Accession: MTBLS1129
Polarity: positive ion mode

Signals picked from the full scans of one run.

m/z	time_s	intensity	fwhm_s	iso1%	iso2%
486.294	398	2.1e5	4	18	-
530.359	398	1.6e5	3	19	-
459.219	398	1.5e5	4	16	-
251.636	398	1.5e5	4	22	-
464.531	398	1.5e5	4	16	-
502.261	398	1.0e5	4	18	-
464.703	398	5.9e4	3	25	-
464.814	398	3.6e4	3	35	-
292.300	398	3.1e4	4	19	-
273.667	398	5.4e4	3	28	-
532.382	398	3.0e4	2	25	-
548.371	398	4.2e5	3	23	3
570.353	398	2.0e5	3	21	4
506.359	399	1.4e5	4	21	-
358.368	399	7.8e4	3	18	3
293.662	399	5.1e4	3	27	-
528.341	399	3.0e4	3	20	-
468.310	399	8.7e4	3	15	3
532.338	400	1.3e5	4	21	3
368.352	400	5.6e4	3	40	8
510.355	401	6.8e5	3	21	3
274.656	401	7.6e4	3	26	-
510.585	401	3.2e4	3	-	-
327.252	402	3.7e5	3	13	1
283.223	402	1.2e5	3	14	2
371.274	402	4.5e4	4	19	4
305.269	402	3.6e4	3	18	3
486.294	403	1.4e5	4	18	-
464.531	403	1.0e5	4	13	-
459.219	403	9.5e4	4	-	-
502.261	403	6.5e4	4	-	-
464.315	403	2.3e6	4	20	-
464.703	403	3.8e4	3	12	-
452.313	405	3.6e5	5	18	3
490.330	408	1.1e5	3	21	3
449.275	409	3.1e4	3	21	-
532.383	409	3.3e4	18	25	-
125.987	409	9.0e4	30	-	-
536.371	409	3.0e4	5	-	-
452.313	411	4.7e5	3	19	3
474.294	411	3.2e4	3	20	7
428.373	412	8.1e4	3	22	-
482.326	413	2.5e5	3	18	2
341.307	413	1.5e5	3	19	-
504.307	413	3.7e4	3	21	-
260.641	413	3.0e4	4	30	-
524.372	414	9.8e5	3	18	2
546.353	414	2.6e5	3	21	3
281.666	414	8.5e4	3	-	-
524.607	414	3.9e4	3	6	-
104.107	415	5.9e4	4	5	-
124.088	417	5.0e4	24	-	-
425.215	420	1.2e5	3	16	-
214.920	421	7.8e5	1	-	-
84.960	421	6.6e5	1	-	-
782.565	421	1.1e5	2	38	-
725.555	421	8.0e4	2	34	14
550.388	421	3.2e4	3	21	-
260.641	421	2.1e5	3	22	-
520.271	421	1.2e5	3	19	-
501.298	421	1.1e5	2	47	-
477.230	421	9.2e4	2	17	-
482.326	422	3.9e6	4	28	3
504.307	422	5.9e5	3	18	-
464.315	422	4.1e5	3	19	3
341.307	422	3.1e5	3	17	-
482.548	422	2.3e5	3	24	-
482.721	422	8.6e4	3	-	-
482.834	422	6.2e4	3	45	-
461.264	422	3.2e4	3	21	6
310.309	422	3.2e4	3	18	-
963.637	422	2.8e4	3	44	13
522.322	422	2.3e5	3	51	-
524.376	423	5.8e6	5	-	-
525.376	423	3.6e6	4	18	3
524.602	423	8.9e5	3	19	-
524.785	423	3.1e5	3	48	-
524.902	423	2.6e5	3	-	-
525.901	423	1.8e5	3	-	-
627.470	423	1.4e5	2	26	4
526.042	423	1.2e5	3	-	-
526.178	423	6.4e4	3	-	-
525.019	423	5.0e4	3	-	-
543.344	423	3.6e5	3	47	-
562.327	423	1.4e5	5	25	9
506.359	423	1.3e5	3	23	3
805.024	423	5.8e4	3	90	-
282.673	423	3.7e4	4	25	-
535.357	423	3.1e4	3	32	-
281.666	424	6.9e5	4	24	-
608.324	424	1.1e5	4	23	-
552.330	424	3.4e4	3	45	-
535.857	424	3.4e4	3	12	-
546.353	424	2.5e6	5	24	3
487.278	424	1.1e5	4	18	-
546.592	424	1.0e5	5	9	-
546.774	425	3.0e4	4	-	-
104.107	426	1.0e5	9	4	-
125.987	427	5.5e4	8	-	-
441.297	427	4.4e4	3	22	3
508.341	428	1.7e5	3	20	3
550.388	429	7.5e5	3	23	3
572.368	429	1.6e5	5	23	-
294.673	429	5.8e4	3	28	-
550.623	429	3.1e4	3	5	-
526.314	432	5.7e5	8	18	2
341.306	432	5.1e4	10	20	-
282.635	432	4.7e4	4	27	-
564.261	432	4.2e4	4	24	-
548.297	432	1.0e5	10	19	-
341.178	432	4.4e4	2	17	-
303.231	432	2.2e5	3	17	2
725.554	432	1.6e5	2	-	-
467.335	433	2.6e6	4	37	6
488.312	433	1.4e6	3	15	5
504.280	433	1.3e5	4	19	7
445.269	433	6.1e4	4	18	-
488.538	433	4.4e4	3	-	-
466.335	434	4.9e6	4	-	-
466.549	434	6.7e5	3	18	-
466.719	434	2.6e5	3	-	-
252.643	434	2.2e5	4	21	-
294.315	434	2.0e5	3	19	2
485.301	434	1.9e5	3	48	-
466.827	434	1.9e5	3	-	-
467.827	434	1.1e5	3	-	-
461.234	434	9.8e4	4	17	-
931.647	434	5.7e4	3	43	19
448.318	434	5.5e4	3	-	-
969.593	434	5.4e4	3	49	22
312.327	434	5.3e4	3	19	2
468.003	434	4.3e4	3	-	-
466.942	434	3.9e4	3	-	-
392.292	434	3.2e4	3	20	-
522.248	434	3.5e4	5	24	42
508.378	434	5.8e5	3	20	-
510.391	435	6.4e5	3	20	2
530.357	435	8.3e4	3	21	-
532.377	436	2.0e5	3	19	-
279.233	437	1.0e5	3	16	-
492.345	439	4.4e5	3	17	4
514.327	439	3.5e4	3	23	-
263.237	440	3.4e4	3	18	-
337.274	440	3.1e4	3	20	-
197.121	440	3.0e4	3	22	-
377.265	440	2.8e4	3	19	4
125.987	442	3.3e4	12	-	-
492.345	445	3.3e5	3	17	6
514.328	445	3.5e4	4	21	-
329.246	448	1.3e6	3	17	1
367.194	448	2.0e5	3	17	-
373.210	448	9.6e4	3	17	-
385.167	448	8.3e4	3	20	33
311.236	448	7.6e4	3	18	-
518.359	448	2.9e4	3	23	7
480.346	449	3.7e4	4	21	-
214.920	450	7.7e5	1	-	-
84.960	450	5.9e5	1	-	-
214.091	451	3.8e4	32	11	-
237.222	452	7.1e4	3	13	-
742.501	453	4.4e5	2	37	7
714.468	453	7.5e5	3	42	7
473.193	454	5.7e5	3	19	3
307.131	454	1.6e5	3	12	2
714.737	454	3.4e4	2	9	-
368.198	454	3.2e4	3	46	-
455.181	454	3.0e4	3	21	-
735.398	454	7.1e5	3	34	11
719.696	454	3.7e5	3	23	3
719.803	454	1.3e5	2	-	-
719.910	454	1.2e5	3	30	-
720.042	454	8.3e4	3	60	-
741.403	454	9.3e4	3	-	-
719.427	455	4.9e6	4	61	13
717.409	455	2.9e6	2	29	-
343.196	455	1.7e5	4	15	2
717.678	455	9.8e4	2	18	-
305.251	455	3.8e6	3	23	2
782.565	455	1.3e6	3	39	-
287.239	455	4.8e5	3	16	1
725.554	455	4.5e5	3	34	-
780.551	455	2.1e5	3	34	-
808.582	455	2.0e5	3	34	-
361.168	455	1.8e5	4	19	34
269.227	455	1.6e5	3	-	-
733.380	455	1.1e5	3	36	-
259.170	455	1.0e5	3	17	-
305.566	455	8.8e4	3	27	-
221.154	455	7.0e4	3	13	-
235.169	455	4.2e4	3	18	-
270.279	455	3.5e4	2	16	-
341.306	455	3.2e4	10	22	-
327.216	455	3.1e4	4	30	16
349.211	456	1.0e5	4	16	2
407.257	456	9.5e4	9	17	-
804.549	456	4.6e4	3	36	-
782.851	456	4.4e4	3	5	-
583.323	456	3.1e4	9	29	-
754.536	456	3.0e4	3	37	-
760.586	456	1.1e6	38	33	7
703.577	456	4.3e5	10	34	24
758.567	456	1.4e5	39	30	-
786.600	456	1.3e5	38	33	26
480.346	456	7.9e4	3	20	-
715.394	457	4.4e5	2	34	-
313.274	457	2.9e4	4	-	-
282.281	457	2.9e4	4	18	-
623.316	457	3.4e4	14	25	-
368.426	458	5.3e4	4	24	3
331.266	459	4.3e5	2	18	2
387.182	459	3.1e4	3	19	31
375.227	460	3.2e4	3	19	-
782.565	461	2.6e6	3	41	11
725.554	461	1.1e6	3	33	26
263.237	461	9.0e5	3	14	1
780.551	461	4.3e5	3	34	-
245.227	461	2.2e5	3	15	-
337.169	461	2.1e5	4	-	-
469.231	461	1.7e5	3	16	-
447.248	461	1.3e5	8	15	-
810.594	461	1.3e5	3	26	9
754.535	461	6.5e4	3	34	-
281.247	461	4.4e4	3	-	-
832.580	461	4.2e4	4	-	-
725.830	461	3.8e4	3	7	7
319.196	461	3.8e4	4	17	-
808.582	462	4.3e5	3	36	-
806.564	462	1.2e5	3	32	-
804.549	462	1.1e5	3	35	-
782.851	462	1.0e5	3	13	-
756.551	462	7.4e4	3	29	-
339.163	462	6.8e4	4	19	11
778.534	462	4.3e4	3	38	-
766.573	462	4.2e4	3	42	102
798.539	462	3.7e4	4	-	-
325.212	462	3.0e4	3	18	-
850.552	462	6.5e4	4	37	10
313.275	464	8.4e4	3	16	2
485.361	464	7.2e4	3	24	3
510.355	467	4.2e4	3	21	3
282.222	468	1.0e5	3	18	-
552.401	468	7.0e4	3	24	-
574.383	468	3.3e4	3	28	-
265.253	469	4.6e4	3	17	-
339.291	470	1.2e5	3	17	-
357.302	470	6.5e4	3	18	-
379.283	470	4.0e4	3	18	-
536.371	470	4.9e4	3	-	-
198.185	471	6.5e4	86	-	-
578.418	471	3.1e4	3	25	-
196.171	471	2.0e5	76	11	-
307.264	471	9.0e4	3	18	2
363.182	471	3.6e4	3	20	35
90.508	473	4.7e4	22	-	-
488.358	474	3.0e4	75	-	-
139.989	474	1.2e5	25	-	-
141.984	474	4.4e4	24	-	-
576.410	476	4.8e4	72	29	-
494.363	479	1.0e6	4	19	-
675.542	479	9.6e4	12	32	6
494.586	479	4.5e4	4	6	-
538.327	479	3.8e4	4	21	-
516.344	479	3.0e5	4	19	-
433.274	481	9.0e4	15	-	-
333.280	481	5.8e4	3	21	-
520.378	481	2.0e5	4	21	3
542.357	481	6.2e4	4	23	-
496.372	481	6.1e4	4	21	-
518.357	481	2.9e4	4	21	-
406.330	482	9.8e4	7	20	3
338.342	482	8.1e4	4	-	-
538.424	483	3.5e4	3	25	-
395.219	486	3.2e4	3	19	35
701.559	486	7.6e4	11	36	-
723.539	489	3.8e5	3	33	-
495.246	489	3.0e5	3	16	2
473.264	489	2.3e5	14	18	2
697.523	489	1.1e5	3	32	6
850.552	489	6.8e4	4	35	11
782.565	489	2.6e6	4	49	12
725.554	489	1.1e6	3	31	-
808.582	489	5.9e5	3	34	23
780.551	489	5.7e5	3	35	-
727.570	489	3.8e5	3	27	5
804.549	489	1.9e5	3	35	-
806.564	489	1.6e5	3	29	-
782.851	489	1.3e5	3	18	1
756.551	489	1.2e5	3	28	-
754.537	489	9.1e4	3	32	-
828.550	489	8.5e4	3	40	24
778.534	489	7.0e4	3	32	-
766.572	489	5.2e4	3	36	103
832.579	489	4.7e4	3	-	-
493.312	489	4.6e4	53	20	-
449.288	489	4.2e4	61	22	-
725.830	489	4.2e4	3	10	20
752.521	489	4.0e4	3	-	-
783.074	489	3.9e4	3	10	-
798.541	489	3.9e4	8	31	-
265.253	489	3.4e4	4	18	-
537.341	489	3.9e4	13	26	5
581.367	490	3.3e4	10	-	-
405.261	490	3.0e4	79	-	-
284.295	494	3.2e4	3	20	-
548.378	496	5.7e4	4	30	8
561.412	511	3.2e4	4	30	6
605.436	511	2.8e4	4	30	-
413.266	515	4.3e5	4	19	2
391.285	515	6.0e4	4	21	6
804.548	519	2.9e4	12	40	-
338.342	525	1.5e5	3	19	2
429.373	567	6.0e4	3	26	3
553.387	573	7.7e4	3	26	7
531.406	573	3.5e4	3	-	-
429.373	613	4.3e4	5	-	-
369.355	630	3.2e4	1	33	-
124.088	631	3.4e5	6	-	-
102.128	634	5.8e4	6	6	-
144.983	635	2.0e6	2	4	50
103.956	635	1.3e6	2	1	39
493.312	635	7.7e4	3	21	-
537.342	635	7.2e4	2	24	-
449.287	635	6.3e4	3	18	-
581.366	635	6.2e4	2	26	-
405.260	635	4.8e4	2	18	-
147.103	635	4.7e4	2	-	-
413.266	635	4.2e4	2	19	-
625.390	635	4.0e4	2	28	-
106.059	635	3.2e4	2	-	-
165.114	635	2.9e4	2	-	-
725.554	636	1.2e6	1	34	5
850.552	636	6.0e5	1	37	-
876.570	636	2.4e5	3	38	23
848.542	636	1.4e5	2	35	-
824.550	636	1.2e5	1	-	-
247.167	636	1.0e5	2	-	-
799.542	636	6.0e4	1	-	-
230.141	636	5.6e4	6	-	-
349.183	636	5.3e4	2	12	-
874.552	636	4.5e4	1	-	-
822.526	636	4.5e4	2	-	-
261.130	636	3.6e4	2	-	-
305.157	636	3.4e4	2	-	-
782.565	636	2.5e6	2	41	-
808.582	636	1.3e6	1	36	-
780.551	636	7.1e5	2	35	-
806.564	636	3.5e5	2	36	-
832.578	636	2.3e5	1	37	-
754.537	636	1.4e5	2	35	-
834.592	636	1.3e5	2	27	-
756.551	636	1.3e5	1	-	-
766.571	636	1.3e5	2	30	72
782.850	636	8.8e4	1	-	-
804.550	636	4.8e4	2	45	-
816.580	636	3.4e4	1	41	-
723.492	636	3.2e4	2	-	-
810.596	636	6.7e5	2	27	-
214.918	636	2.6e5	2	4	-
794.598	636	7.5e4	3	31	-
844.535	636	4.4e4	2	-	-
344.874	636	4.0e4	1	-	-
751.047	636	3.5e4	1	40	-
703.844	636	3.3e4	2	-	-
786.881	636	3.3e4	1	-	-
232.927	636	3.0e4	1	-	-
760.586	636	5.2e6	2	33	6
786.600	636	1.9e6	2	36	22
703.573	636	1.5e6	2	33	15
758.567	636	1.4e6	2	34	-
399.768	636	3.4e5	2	36	-
732.555	636	2.7e5	2	30	-
371.265	636	2.7e5	2	40	-
734.566	636	2.5e5	2	27	-
478.330	636	2.1e5	2	22	4
744.587	636	1.9e5	2	40	59
760.863	636	1.8e5	2	-	-
412.776	636	1.2e5	2	43	-
398.762	636	1.1e5	2	42	-
724.523	636	1.1e5	2	-	-
504.344	636	9.2e4	2	23	-
770.607	636	8.6e4	3	39	54
750.538	636	8.1e4	2	50	-
813.679	636	7.0e4	2	47	15
718.573	636	6.5e4	2	38	29
184.072	636	5.5e4	2	-	-
752.555	636	5.5e4	2	-	-
774.608	636	5.0e4	2	34	-
391.777	636	4.7e4	2	49	-
411.770	636	4.7e4	2	51	-
796.620	636	4.6e4	1	37	-
506.359	636	4.6e4	2	26	-
731.603	636	4.3e4	2	-	-
836.612	636	4.2e4	1	33	29
424.776	636	3.6e4	2	-	-
464.747	636	3.4e4	2	21	-
321.210	636	3.3e4	2	20	-
319.193	636	3.1e4	2	16	-
779.557	636	3.1e4	1	80	-
778.552	636	2.8e4	2	-	-
230.889	637	6.7e4	3	-	-
